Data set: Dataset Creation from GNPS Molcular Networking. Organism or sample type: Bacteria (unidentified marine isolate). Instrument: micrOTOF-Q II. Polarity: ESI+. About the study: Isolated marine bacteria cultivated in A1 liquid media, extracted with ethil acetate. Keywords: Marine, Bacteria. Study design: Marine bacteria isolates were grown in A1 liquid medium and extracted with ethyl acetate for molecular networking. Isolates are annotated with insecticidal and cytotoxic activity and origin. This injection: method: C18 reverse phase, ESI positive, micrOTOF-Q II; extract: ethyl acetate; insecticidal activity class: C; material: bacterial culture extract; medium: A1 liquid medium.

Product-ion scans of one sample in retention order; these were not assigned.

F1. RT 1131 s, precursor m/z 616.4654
m/z (Th)              relative abundance
===========================================
599.431               999
616.458               978
291.222               423
117.088               357
600.434               309
349.255               228
367.273               143
407.294               128
309.235               115
292.221               109
614.364               109
425.299               104
350.263               69
465.326               68
426.291               55
97.062                51
154.077               43
314.111               43
316.119               42
602.452               39
287.232               38
359.103               37

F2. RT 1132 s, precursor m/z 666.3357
m/z (Th)              relative abundance
===========================================
359.167               999
417.167               730
373.194               464
477.233               350
273.127               334
459.222               325
101.058               309
445.209               284
563.266               284
360.175               251
291.138               230
377.175               229
287.145               201
666.340               198
341.163               195
545.245               170
345.154               160
418.188               158
355.181               130
374.181               116
155.070               112
305.224               105

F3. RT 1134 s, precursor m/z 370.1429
m/z (Th)              relative abundance
===========================================
370.142               999
268.260               187
341.122               112
269.281               90
323.146               83
368.180               80
352.193               62
322.154               54
95.059                51
350.212               51
293.219               43
131.105               39
147.077               39
333.229               38
109.115               36
117.069               36
269.086               36
350.306               36
209.079               35
308.150               35
115.062               33
336.197               32

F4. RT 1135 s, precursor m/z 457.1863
m/z (Th)              relative abundance
===========================================
314.126               999
342.117               398
343.119               135
315.138               134
455.236               82
185.070               48
421.222               47
323.175               41
105.075               35
441.318               31
439.331               30
283.257               28
351.129               26
341.093               26
413.286               24
437.206               23
281.088               21
304.077               21
103.052               20
109.060               20

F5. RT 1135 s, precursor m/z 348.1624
m/z (Th)              relative abundance
===========================================
117.064               999
91.053                560
115.049               462
124.044               312
260.158               304
151.097               269
107.026               261
298.287               257
129.069               233
119.073               229
288.163               201
331.233               194
332.172               194
120.074               190
141.062               186
110.057               182
118.068               170
127.032               162
297.175               158
304.068               154
105.082               150
123.087               150

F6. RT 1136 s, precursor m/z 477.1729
m/z (Th)              relative abundance
===========================================
475.288               999
312.126               662
316.093               584
459.316               549
457.305               535
298.108               485
407.290               479
443.351               479
105.066               464
443.235               436
350.279               401
423.286               394
441.313               387
297.177               380
395.315               373
451.197               373
341.239               366
306.109               359
317.179               359
355.034               352
409.269               352
122.079               345

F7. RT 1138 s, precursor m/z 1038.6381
m/z (Th)              relative abundance
===========================================
1038.631              999
470.281               227
357.193               160
371.230               152
300.184               104
399.257               97
647.284               90
417.166               86
453.269               85
341.239               84
369.262               84
425.248               84
326.202               74
608.321               73
623.392               72
301.186               71
375.223               71
296.212               67
487.321               66
468.278               64
567.285               61
397.261               60

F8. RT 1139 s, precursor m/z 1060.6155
m/z (Th)              relative abundance
===========================================
1060.605              999
440.151               55
414.243               42
1017.573              40
520.232               39
668.248               37
523.240               35
670.396               35
339.224               33
458.318               33
639.291               33
396.075               32
430.217               31
434.155               31
585.314               31
615.457               31
316.175               30
476.815               30
538.135               30
459.211               30
638.218               30
456.101               29

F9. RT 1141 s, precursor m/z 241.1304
m/z (Th)              relative abundance
===========================================
165.069               999
115.050               638
166.080               415
141.071               321
181.099               299
128.063               283
103.050               185
142.085               154
91.053                130
153.071               119
152.065               106
130.080               79
117.075               76
139.047               69
129.061               68
183.057               64
116.050               61
127.117               59
180.076               59
145.063               55
105.063               54
122.091               54

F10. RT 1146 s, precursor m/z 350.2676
m/z (Th)              relative abundance
===========================================
350.271               999
110.057               255
306.165               24
294.160               21
101.089               20
99.965                18
104.067               18
151.156               17
304.149               17
331.202               17
308.165               17
335.217               17
273.180               17
291.144               17
299.160               17
314.223               17
271.207               16
107.064               15
288.225               15
333.069               15
109.047               14
182.078               14

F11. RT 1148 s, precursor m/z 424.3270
m/z (Th)              relative abundance
===========================================
407.289               999
353.281               563
371.282               556
280.152               436
367.066               344
291.073               295
408.264               267
424.329               264
109.101               246
354.279               230
409.251               221
308.133               218
337.229               206
308.209               197
91.049                194
117.092               191
136.099               188
391.238               181
100.081               175
164.101               175
391.085               172
403.226               169

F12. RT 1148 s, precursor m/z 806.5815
m/z (Th)              relative abundance
===========================================
417.167               999
415.149               738
806.588               140
790.558               127
789.540               105
413.281               97
416.164               88
412.213               85
418.158               73
791.556               69
308.208               67
415.292               66
365.250               64
281.111               62
539.382               46
540.401               40
95.078                39
378.185               39
395.246               39
385.689               38
109.063               34
414.234               34

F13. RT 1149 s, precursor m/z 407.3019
m/z (Th)              relative abundance
===========================================
356.280               999
372.253               894
353.250               796
115.046               747
371.250               617
129.073               439
389.151               422
128.061               398
388.244               398
163.065               390
286.078               390
390.097               390
96.042                382
373.280               382
113.991               366
119.078               366
103.041               357
270.282               357
273.195               357
141.069               349
277.251               341
375.232               341

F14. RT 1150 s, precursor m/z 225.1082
m/z (Th)              relative abundance
===========================================
115.053               999
140.050               172
169.074               137
116.056               110
205.078               72
142.063               71
168.071               65
141.053               59
206.092               56
117.051               52
207.090               36
113.040               35
152.067               31
102.048               24
167.060               21

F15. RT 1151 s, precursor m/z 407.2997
m/z (Th)              relative abundance
===========================================
371.262               999
389.263               819
147.108               666
388.263               639
337.254               600
353.235               533
119.086               473
327.220               433
373.272               399
405.258               366
303.099               353
274.168               346
259.165               340
155.087               326
264.233               326
322.105               320
330.068               313
216.046               300
347.282               300
388.147               300
105.064               293
254.187               293

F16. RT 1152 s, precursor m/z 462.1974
m/z (Th)              relative abundance
===========================================
462.193               999
291.184               520
403.162               259
445.215               203
269.184               198
460.135               161
424.282               156
279.091               154
284.130               139
313.088               139
385.283               134
404.134               130
296.081               127
338.097               125
347.139               125
295.248               122
460.304               122
280.085               120
120.034               117
430.226               117
155.137               112
267.092               112

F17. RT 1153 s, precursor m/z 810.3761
m/z (Th)              relative abundance
===========================================
417.167               999
418.168               222
281.110               206
345.151               110
431.200               84
449.196               69
690.314               54
709.295               54
795.342               50
810.378               49
389.218               49
604.278               48
328.176               46
346.158               44
517.221               43
535.253               40
432.197               40
793.336               39
416.199               39
419.195               38
453.092               38
794.357               38

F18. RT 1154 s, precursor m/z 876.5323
m/z (Th)              relative abundance
===========================================
105.064               999
417.161               944
435.970               659
356.101               648
861.437               637
518.185               615
125.093               604
95.076                582
293.156               571
392.122               560
431.268               560
383.210               538
481.320               538
860.574               505
479.287               483
468.229               472
335.038               461
370.146               461
451.212               461
485.262               461
445.274               450
486.319               450

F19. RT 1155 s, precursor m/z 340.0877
m/z (Th)              relative abundance
===========================================
340.090               999
338.081               86
313.071               71
256.081               60
128.051               33
324.055               26
314.073               21
257.095               16
294.085               15
325.055               14
121.098               11
300.058               11
121.035               10
109.034               10
93.028                10
302.117               9
312.253               9
148.126               8
311.085               8
322.099               8
115.077               8
305.195               8

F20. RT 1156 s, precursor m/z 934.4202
m/z (Th)              relative abundance
===========================================
872.410               999
327.172               634
871.416               625
301.148               508
328.174               497
873.413               382
870.405               342
405.270               274
362.160               245
110.095               243
412.187               223
542.165               194
286.235               188
450.239               171
544.249               166
300.147               163
365.123               160
559.412               157
583.295               154
361.173               151
370.196               146
433.500               143

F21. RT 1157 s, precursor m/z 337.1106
m/z (Th)              relative abundance
===========================================
337.106               999
109.029               563
303.204               419
128.046               322
313.077               318
296.165               305
301.175               296
249.167               275
91.051                258
288.206               254
324.049               212
325.041               207
120.079               199
291.223               195
95.043                190
266.110               190
309.042               190
115.046               186
141.012               186
257.117               182
319.182               182
105.065               174

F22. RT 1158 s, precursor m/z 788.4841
m/z (Th)              relative abundance
===========================================
788.490               999
105.068               639
417.165               366
773.508               193
771.466               175
343.140               153
448.236               151
375.231               142
415.175               130
550.222               126
619.377               126
445.182               112
774.439               112
269.158               110
509.285               110
430.235               100
371.307               98
389.189               98
615.398               96
770.451               94
133.080               92
340.257               92

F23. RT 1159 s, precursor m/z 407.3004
m/z (Th)              relative abundance
===========================================
405.156               999
260.165               621
110.057               528
118.064               528
107.080               464
123.080               414
294.096               385
133.087               364
341.241               350
147.089               335
119.087               328
265.201               321
171.112               314
250.098               314
344.246               314
368.133               314
390.109               314
102.044               307
136.018               307
312.113               307
319.160               307
323.261               300

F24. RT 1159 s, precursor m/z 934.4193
m/z (Th)              relative abundance
===========================================
872.412               999
871.417               417
110.096               405
327.158               369
313.159               345
870.420               312
328.185               288
301.149               285
408.213               267
405.254               216
375.375               192
347.112               186
873.433               183
389.275               180
558.638               180
303.117               168
413.206               162
542.179               162
530.469               159
396.275               153
543.156               153
407.236               150

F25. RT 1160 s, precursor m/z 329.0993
m/z (Th)              relative abundance
===========================================
329.101               999
105.067               205
91.048                72
284.095               70
293.161               63
295.068               63
124.012               57
287.099               57
107.011               54
271.317               51
299.047               50
303.152               45
310.306               45
311.182               45
109.033               44
269.238               43
93.033                42
195.037               42
287.023               42
275.283               40
276.188               39
98.070                38

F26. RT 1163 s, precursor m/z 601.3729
m/z (Th)              relative abundance
===========================================
105.082               999
599.457               889
469.329               552
567.282               415
312.197               389
598.428               373
131.086               326
146.062               300
564.526               300
369.287               294
334.277               289
451.151               289
539.307               289
247.044               284
291.181               284
279.099               273
337.234               273
417.164               273
117.068               268
433.365               268
437.345               268
279.235               263

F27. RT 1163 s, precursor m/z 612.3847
m/z (Th)              relative abundance
===========================================
595.352               999
596.321               620
578.289               613
610.337               544
349.232               537
592.410               531
279.194               496
105.059               427
326.213               420
448.243               420
392.276               413
340.138               406
267.046               399
447.200               372
512.268               372
115.068               365
267.116               365
295.124               365
321.135               365
568.906               365
121.135               358
277.094               358

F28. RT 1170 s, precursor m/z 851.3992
m/z (Th)              relative abundance
===========================================
437.191               999
438.195               853
439.198               233
311.252               56
415.227               54
453.288               54
734.083               51
416.280               47
422.208               44
453.167               43
432.239               41
341.089               41
395.738               40
489.925               40
301.047               37
394.190               37
436.259               37
481.219               37
554.220               36
756.358               36
120.037               35
401.205               35

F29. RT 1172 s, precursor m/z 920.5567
m/z (Th)              relative abundance
===========================================
452.271               999
311.255               655
453.172               596
492.230               588
503.222               554
904.496               512
261.149               487
474.278               445
753.330               445
105.074               437
360.148               428
523.368               411
123.078               403
476.415               386
578.175               378
122.062               361
291.964               361
415.125               361
581.395               361
510.190               353
473.285               344
318.024               336

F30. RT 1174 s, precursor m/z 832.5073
m/z (Th)              relative abundance
===========================================
832.508               999
474.265               498
105.072               348
311.258               308
360.137               302
121.065               225
816.492               210
475.259               185
419.156               151
437.190               148
815.496               139
103.054               125
133.084               119
361.140               117
418.145               110
438.196               108
122.069               92
106.076               90
425.044               87
312.253               83
333.234               78
297.064               75

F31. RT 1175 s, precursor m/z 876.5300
m/z (Th)              relative abundance
===========================================
360.136               999
427.246               864
311.260               851
452.289               797
549.005               729
120.038               702
115.058               688
367.216               675
274.252               661
281.086               661
105.067               648
439.266               648
485.285               648
372.126               594
313.252               567
321.095               554
513.315               554
597.147               554
348.117               540
421.310               540
529.312               540
541.133               540

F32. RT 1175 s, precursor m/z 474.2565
m/z (Th)              relative abundance
===========================================
431.217               999
432.216               329
311.260               289
472.353               281
454.322               195
433.213               191
105.075               176
128.054               148
409.258               134
450.880               134
299.240               129
320.003               124
276.089               122
269.203               119
439.244               119
95.079                117
107.128               117
283.129               117
366.076               117
345.228               114
457.293               114
471.305               114

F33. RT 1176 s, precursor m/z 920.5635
m/z (Th)              relative abundance
===========================================
263.156               999
373.241               818
273.276               779
404.080               739
455.066               675
373.127               661
437.193               661
133.087               649
429.243               636
452.265               623
637.095               623
311.258               610
508.217               610
474.298               597
489.198               597
314.120               584
410.209               571
503.204               571
351.165               558
547.991               545
591.309               532
764.362               532

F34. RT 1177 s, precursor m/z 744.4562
m/z (Th)              relative abundance
===========================================
744.448               999
727.426               384
105.067               284
121.063               201
728.425               176
269.152               66
106.072               54
353.216               43
729.467               33
489.293               33
401.227               32
309.198               31
445.254               30
103.053               29
270.041               29
133.083               26
623.350               25
730.439               22
288.102               21
383.127               20
368.311               19
313.171               19

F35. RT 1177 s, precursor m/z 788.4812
m/z (Th)              relative abundance
===========================================
788.478               999
105.069               331
771.445               313
772.454               129
360.133               99
121.067               72
401.229               69
437.188               45
330.331               40
773.493               40
743.474               36
314.174               33
507.272               32
361.115               31
439.077               28
442.295               27
117.088               26
303.236               26
270.140               26
311.252               26
510.096               26
352.933               24

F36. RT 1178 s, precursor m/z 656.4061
m/z (Th)              relative abundance
===========================================
656.401               999
639.374               900
105.067               603
640.374               379
121.064               199
641.388               189
535.312               188
269.149               169
309.190               88
313.184               79
621.339               73
536.308               67
445.253               67
270.152               60
447.241               54
354.219               50
317.263               50
637.426               50
491.263               48
654.438               48
339.140               46
636.386               45

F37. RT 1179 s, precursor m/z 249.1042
m/z (Th)              relative abundance
===========================================
249.102               999
130.051               596
105.065               427
113.019               415
112.034               409
100.069               280
115.057               228
207.841               222
123.011               169
207.078               169
152.971               123
147.965               93
107.071               76

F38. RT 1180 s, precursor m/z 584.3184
m/z (Th)              relative abundance
===========================================
530.288               999
311.254               769
531.285               401
512.276               331
584.311               262
312.256               170
513.286               122
122.057               117
452.268               62
158.084               54
532.284               51
98.978                32
93.054                29
95.045                27
140.070               25
530.842               25
533.282               25
548.290               25
388.110               25
582.199               25
367.289               24
277.197               23

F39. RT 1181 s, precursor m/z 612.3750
m/z (Th)              relative abundance
===========================================
595.341               999
105.068               906
612.370               681
121.063               398
491.290               309
596.350               235
269.157               197
610.426               189
313.178               183
492.287               116
597.358               89
373.277               88
403.244               80
103.047               71
445.251               71
552.325               71
374.262               68
370.195               68
609.458               66
591.354               65
131.081               64
133.077               63

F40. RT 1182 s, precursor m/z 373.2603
m/z (Th)              relative abundance
===========================================
355.249               999
313.095               576
109.094               462
272.124               408
268.260               393
110.114               343
95.079                323
109.026               318
131.043               308
293.213               303
325.146               303
356.237               298
371.201               283
135.076               278
155.096               278
254.116               239
337.232               229
359.016               229
275.137               224
129.127               219
132.077               219
307.186               219

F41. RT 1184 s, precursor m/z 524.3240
m/z (Th)              relative abundance
===========================================
105.063               999
403.229               606
507.290               518
313.180               197
404.235               195
269.154               185
103.061               177
333.123               177
522.235               177
522.362               157
489.291               150
294.109               142
509.303               140
508.355               135
121.055               132
297.236               122
147.087               119
401.229               117
380.137               114
471.317               100
175.138               99
292.213               97

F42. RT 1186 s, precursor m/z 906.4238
m/z (Th)              relative abundance
===========================================
844.430               999
843.434               988
299.168               694
297.150               652
258.167               641
477.167               620
125.119               599
298.159               589
337.166               558
413.254               558
845.411               536
270.086               494
267.114               484
302.164               452
325.276               452
529.218               452
275.147               431
402.156               431
480.158               431
110.088               421
283.165               421
347.239               421

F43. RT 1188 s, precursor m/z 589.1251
m/z (Th)              relative abundance
===========================================
589.128               999
307.050               246
420.068               227
587.439               225
270.123               168
458.073               152
287.028               149
440.240               125
573.432               123
552.366               115
548.141               113
368.175               111
175.095               107
249.869               107
291.135               106
544.125               106
571.410               104
268.151               102
132.050               96
304.011               96
332.148               96
456.076               96

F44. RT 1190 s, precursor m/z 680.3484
m/z (Th)              relative abundance
===========================================
373.174               999
337.222               466
359.166               430
477.242               418
273.131               305
101.056               300
333.124               285
459.238               270
473.247               269
335.211               256
577.281               252
663.340               247
678.443               242
391.192               241
287.158               222
368.136               207
377.170               194
274.144               186
355.170               178
374.183               169
376.170               164
300.116               156

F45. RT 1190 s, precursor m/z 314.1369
m/z (Th)              relative abundance
===========================================
266.124               999
312.247               979
256.217               918
302.093               918
91.048                897
122.088               857
287.171               857
130.070               836
272.113               836
107.068               796
129.065               734
284.175               734
298.212               714
286.182               673
119.028               653
269.175               653
111.074               632
186.125               632
277.143               612
108.071               592
259.119               592
268.056               592

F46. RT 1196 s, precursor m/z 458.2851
m/z (Th)              relative abundance
===========================================
458.291               999
456.047               65
456.261               65
425.295               50
341.199               38
442.244               35
439.303               34
265.181               28
281.091               28
297.207               27
443.307               27
333.172               26
266.145               25
259.129               24
294.091               24
147.072               23
332.116               23
95.084                22
283.237               22
364.124               22
370.280               22
409.143               22

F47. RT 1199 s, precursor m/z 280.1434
m/z (Th)              relative abundance
===========================================
262.123               999
113.067               937
263.102               853
266.054               832
261.186               812
123.100               749
121.052               728
265.162               708
128.077               666
95.092                541
212.083               437
278.324               416
260.741               375
117.049               354
260.934               291

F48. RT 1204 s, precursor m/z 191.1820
m/z (Th)              relative abundance
===========================================
105.066               999
91.050                739
103.051               527
119.081               480
76.982                440
107.083               401
95.083                378
135.100               370
93.065                283
121.128               268
131.951               252
126.091               244
117.064               228
108.089               205
147.091               205
93.012                102
90.997                87
120.086               71
105.001               63

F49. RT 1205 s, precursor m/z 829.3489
m/z (Th)              relative abundance
===========================================
381.149               999
474.260               656
431.202               628
295.111               604
452.273               561
467.190               557
453.297               457
281.102               380
637.363               295
411.268               285
346.192               276
434.274               276
468.199               276
452.389               271
372.340               262
372.149               257
367.130               252
399.156               247
391.253               243
443.254               238
506.246               233
368.253               228

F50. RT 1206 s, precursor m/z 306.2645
m/z (Th)              relative abundance
===========================================
145.117               999
127.111               317
106.027               307
287.213               280
107.084               259
267.105               259
105.052               254
118.092               254
304.153               233
142.094               174
290.122               148
258.180               143
286.126               137
289.225               106
250.941               69
158.173               53
104.966               37
304.321               32

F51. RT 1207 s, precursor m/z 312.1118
m/z (Th)              relative abundance
===========================================
312.111               999
140.049               203
167.057               135
185.071               32
186.060               24
265.162               21
295.167               17
141.047               15
89.035                14
139.971               12
212.078               12
112.083               12
116.072               12
168.068               11
195.070               11
310.063               11
259.174               10
105.086               9
140.166               9
139.890               9
282.041               9
135.119               9

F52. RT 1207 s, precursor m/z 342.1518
m/z (Th)              relative abundance
===========================================
296.291               999
165.073               705
153.066               478
109.098               393
115.052               374
141.060               265
179.083               256
277.171               241
298.328               237
295.230               232
142.072               227
195.129               227
133.092               222
167.075               218
271.221               218
107.048               208
278.152               199
325.231               199
284.096               194
180.154               185
105.073               180
305.223               180

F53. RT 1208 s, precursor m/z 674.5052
m/z (Th)              relative abundance
===========================================
657.466               999
291.219               650
337.238               562
407.305               427
349.260               380
658.483               352
672.282               317
312.114               255
327.169               230
364.132               220
123.079               205
342.146               172
338.225               162
483.342               155
333.220               152
103.062               147
313.131               145
672.503               145
613.270               142
343.192               137
121.063               132
332.227               132

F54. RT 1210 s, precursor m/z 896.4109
m/z (Th)              relative abundance
===========================================
561.321               999
474.238               880
311.262               820
337.183               642
500.212               595
469.703               571
432.191               559
453.186               559
453.301               559
312.044               547
497.240               547
557.210               547
356.069               535
513.346               523
518.206               523
382.255               511
404.319               511
481.221               511
288.099               500
292.058               500
440.221               500
538.227               488

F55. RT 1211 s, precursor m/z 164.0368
m/z (Th)              relative abundance
===========================================
105.069               999
122.117               192
103.053               179
93.057                165
106.064               165
108.039               128
119.045               64

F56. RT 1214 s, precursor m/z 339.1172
m/z (Th)              relative abundance
===========================================
339.120               999
107.061               789
337.230               262
296.296               117
109.102               61
184.069               61
309.172               61
118.090               58
143.078               54
108.070               52
123.109               52
104.057               51
232.859               51
105.062               50
91.050                49
120.071               46
252.099               45
307.212               45
153.095               44
99.076                43
324.031               43
287.230               42

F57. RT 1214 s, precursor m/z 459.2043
m/z (Th)              relative abundance
===========================================
266.125               999
457.351               568
294.125               429
289.164               408
419.209               300
267.124               281
439.317               166
441.296               166
373.134               159
341.204               150
362.291               136
255.099               129
425.116               122
442.276               122
358.123               120
265.183               118
99.039                113
269.076               113
118.100               111
257.154               111
286.112               111
162.037               108

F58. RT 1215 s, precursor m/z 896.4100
m/z (Th)              relative abundance
===========================================
367.132               999
453.172               580
370.262               457
434.295               457
557.218               447
828.516               438
526.295               428
470.252               409
377.942               390
473.230               390
506.421               371
385.169               361
519.333               361
756.548               361
528.316               352
437.125               342
508.138               342
636.200               342
795.334               342
447.196               333
459.312               333
522.223               333

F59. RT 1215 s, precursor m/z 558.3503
m/z (Th)              relative abundance
===========================================
367.189               999
556.327               654
483.259               465
541.302               447
309.138               343
323.178               225
313.211               200
425.230               200
542.307               198
327.156               196
443.223               196
105.024               187
368.190               187
322.120               185
141.062               176
511.286               160
108.086               154
110.060               149
543.345               149
251.102               147
395.307               142
312.109               140

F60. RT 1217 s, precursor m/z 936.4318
m/z (Th)              relative abundance
===========================================
327.170               999
874.448               713
301.151               579
328.174               513
873.421               419
727.357               305
475.164               297
872.439               272
366.172               246
665.389               232
283.146               208
875.446               203
110.094               200
710.366               187
302.150               184
508.326               168
692.431               160
108.090               158
431.176               155
474.165               144
384.212               139
371.166               134
